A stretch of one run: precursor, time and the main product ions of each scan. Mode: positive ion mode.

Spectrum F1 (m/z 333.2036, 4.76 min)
{"peaks": {"77.8960": 9,"93.0701": 8,"95.0857": 8,"107.0859": 8,"109.1014": 9,"121.1016": 9,"133.1014": 8,"149.1334": 9,"286.8563": 8,"333.2035": 100}}

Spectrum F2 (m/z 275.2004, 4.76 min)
{"peaks": {"81.0703": 39,"91.0545": 37,"93.0702": 34,"105.0701": 70,"107.0857": 33,"119.0856": 66,"133.1011": 100,"147.1167": 60,"201.0909": 28,"275.2001": 69}}

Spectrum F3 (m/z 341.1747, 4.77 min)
{"peaks": {"121.0649": 13,"131.0491": 10,"133.0647": 57,"137.0596": 98,"147.0802": 16,"151.0752": 100,"163.0752": 20,"165.0907": 20,"177.0908": 80,"326.1511": 19}}

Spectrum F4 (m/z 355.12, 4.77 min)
{"peaks": {"81.0702": 3,"131.0491": 17,"135.0439": 100,"136.0463": 6,"161.0594": 11,"173.0593": 3,"261.0910": 6,"289.0853": 4,"308.8987": 3}}

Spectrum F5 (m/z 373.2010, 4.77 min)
{"peaks": {"63.9650": 100,"131.0496": 9,"133.0648": 32,"137.0596": 84,"151.0752": 93,"152.0829": 9,"163.0753": 10,"177.0908": 25,"189.0912": 30,"203.1065": 13}}

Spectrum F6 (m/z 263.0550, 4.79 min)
{"peaks": {"121.1010": 4,"174.0310": 11,"190.0257": 5,"192.0415": 5,"220.0366": 12,"230.0208": 17,"233.0080": 13,"248.0312": 100,"249.0346": 11,"263.0546": 89}}

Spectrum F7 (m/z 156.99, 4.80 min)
{"peaks": {"74.9380": 29,"78.9974": 5,"92.9483": 11,"97.0078": 12,"106.9921": 29,"115.9641": 100,"125.0024": 44,"133.9745": 24}}

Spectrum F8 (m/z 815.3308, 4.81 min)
{"peaks": {"195.0625": 44,"213.0736": 11,"281.0991": 100,"299.1103": 18,"367.1360": 62,"368.1401": 7,"385.1458": 13,"453.1722": 30,"471.1813": 9,"539.2104": 10}}

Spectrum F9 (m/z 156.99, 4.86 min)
{"peaks": {"74.9380": 31,"78.9975": 5,"92.9484": 10,"97.0079": 13,"106.9921": 29,"115.9641": 100,"125.0025": 43,"133.9745": 23}}

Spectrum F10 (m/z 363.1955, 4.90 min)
{"peaks": {"103.0545": 6,"131.0491": 100,"131.0857": 11,"145.0647": 16,"145.1011": 9,"155.0854": 10,"159.0804": 16,"171.1166": 11,"187.1480": 7,"215.1429": 16}}

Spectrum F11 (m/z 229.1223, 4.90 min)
{"peaks": {"67.0548": 25,"69.0704": 58,"95.0859": 17,"109.1012": 29,"131.0858": 14,"161.0597": 36,"173.0597": 20,"173.1322": 40,"201.1273": 74,"229.1222": 100}}

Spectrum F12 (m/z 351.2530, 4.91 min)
{"peaks": {"81.0703": 78,"93.0702": 87,"95.0858": 59,"107.0857": 73,"119.0855": 68,"121.1011": 68,"133.1011": 86,"135.1167": 84,"147.1166": 92,"259.2054": 100}}

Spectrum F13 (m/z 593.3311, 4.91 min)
{"peaks": {"161.0570": 56,"175.0737": 7,"193.0829": 5,"229.0985": 8,"229.1196": 100,"311.1599": 8,"329.1711": 27,"395.2189": 7,"483.0475": 4,"554.1687": 5}}

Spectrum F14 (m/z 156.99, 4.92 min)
{"peaks": {"74.9380": 29,"78.9974": 5,"92.9484": 10,"97.0078": 12,"106.9921": 25,"115.9641": 100,"125.0025": 36,"133.9745": 22}}

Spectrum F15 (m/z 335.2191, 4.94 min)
{"peaks": {"69.0706": 5,"81.0705": 5,"93.0705": 6,"95.0860": 4,"107.0858": 4,"135.1172": 5,"195.1003": 8,"294.0501": 4,"294.2448": 8,"335.2196": 100}}

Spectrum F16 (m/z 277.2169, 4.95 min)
{"peaks": {"67.0550": 58,"79.0549": 44,"81.0705": 59,"93.0705": 100,"95.0861": 47,"107.0860": 83,"109.1017": 37,"121.1015": 62,"135.1171": 58,"277.2169": 88}}

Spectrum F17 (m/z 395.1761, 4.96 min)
{"peaks": {"57.0706": 3,"98.0972": 100,"99.1005": 4,"182.1547": 17,"311.1183": 54,"312.1212": 8}}

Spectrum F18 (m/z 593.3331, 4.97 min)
{"peaks": {"161.0578": 100,"189.0892": 12,"193.0841": 49,"203.1051": 9,"229.1205": 79,"245.1145": 11,"259.1315": 27,"261.1105": 29,"261.1466": 9,"329.1728": 49}}

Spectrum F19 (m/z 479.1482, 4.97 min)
{"peaks": {"64.9517": 25,"85.9236": 4,"187.0762": 17,"251.0687": 100,"252.0720": 12,"277.2823": 3,"335.9618": 4,"369.2998": 3}}

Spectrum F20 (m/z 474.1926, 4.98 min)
{"peaks": {"95.0861": 3,"109.1017": 4,"125.0238": 9,"191.0863": 3,"201.0916": 11,"229.0864": 100,"229.1089": 4,"230.0898": 11,"315.1388": 9}}

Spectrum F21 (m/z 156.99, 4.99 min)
{"peaks": {"74.9380": 30,"78.9975": 4,"92.9484": 10,"97.0078": 12,"106.9921": 25,"110.0714": 3,"115.9641": 100,"125.0024": 38,"133.9745": 22}}

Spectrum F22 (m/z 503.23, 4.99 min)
{"peaks": {"125.0232": 12,"131.0494": 4,"191.0852": 4,"201.0909": 10,"229.0855": 100,"230.0889": 22,"303.1010": 4,"315.1376": 10,"316.1403": 4}}

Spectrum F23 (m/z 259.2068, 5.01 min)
{"peaks": {"67.0551": 33,"81.0707": 33,"105.0706": 73,"119.0861": 74,"133.1017": 79,"145.1018": 35,"147.1174": 73,"159.1174": 36,"161.1330": 40,"259.2066": 100}}

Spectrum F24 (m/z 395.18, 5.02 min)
{"peaks": {"98.0972": 100,"99.1006": 3,"180.1754": 4,"182.1549": 17,"197.2021": 37,"198.1865": 3,"311.1188": 55,"312.1217": 6,"377.3551": 19,"395.1758": 3}}

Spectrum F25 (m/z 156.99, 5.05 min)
{"peaks": {"74.9380": 32,"78.9974": 4,"92.9483": 10,"97.0078": 11,"106.9921": 25,"115.9641": 100,"125.0024": 36,"133.9744": 23}}

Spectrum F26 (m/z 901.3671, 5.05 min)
{"peaks": {"195.0624": 45,"213.0734": 9,"281.0990": 100,"299.1095": 14,"367.1357": 63,"368.1395": 7,"385.1460": 11,"453.1727": 34,"471.1837": 8,"539.2097": 15}}

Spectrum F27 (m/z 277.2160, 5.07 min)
{"peaks": {"67.0547": 36,"79.0546": 51,"81.0702": 51,"93.0701": 100,"95.0857": 36,"107.0856": 65,"109.1012": 28,"121.1010": 63,"135.1166": 65,"149.1322": 29}}

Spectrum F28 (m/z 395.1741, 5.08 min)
{"peaks": {"98.0966": 100,"99.1000": 4,"182.1536": 19,"311.1167": 56,"312.1190": 4}}

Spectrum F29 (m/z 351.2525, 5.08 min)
{"peaks": {"81.0703": 68,"93.0702": 81,"95.0857": 55,"107.0857": 71,"119.0856": 69,"121.1013": 58,"133.1010": 86,"135.1169": 71,"147.1166": 86,"259.2051": 100}}

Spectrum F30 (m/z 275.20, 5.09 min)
{"peaks": {"81.0701": 40,"91.0545": 44,"93.0702": 39,"95.0859": 44,"105.0701": 55,"119.0856": 100,"133.1012": 96,"135.1165": 37,"147.1167": 69,"275.1998": 78}}

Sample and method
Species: Euphorbiaceae
Acquired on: Q-Exactive Plus
Preparation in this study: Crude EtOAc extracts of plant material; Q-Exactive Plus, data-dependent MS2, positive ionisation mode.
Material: plant crude extract
Method: Q-Exactive Plus, ddMS2, positive mode
Setting: New Caledonia
Extract: ethyl acetate
Title: New Caledonian Euphorbiaceae part1
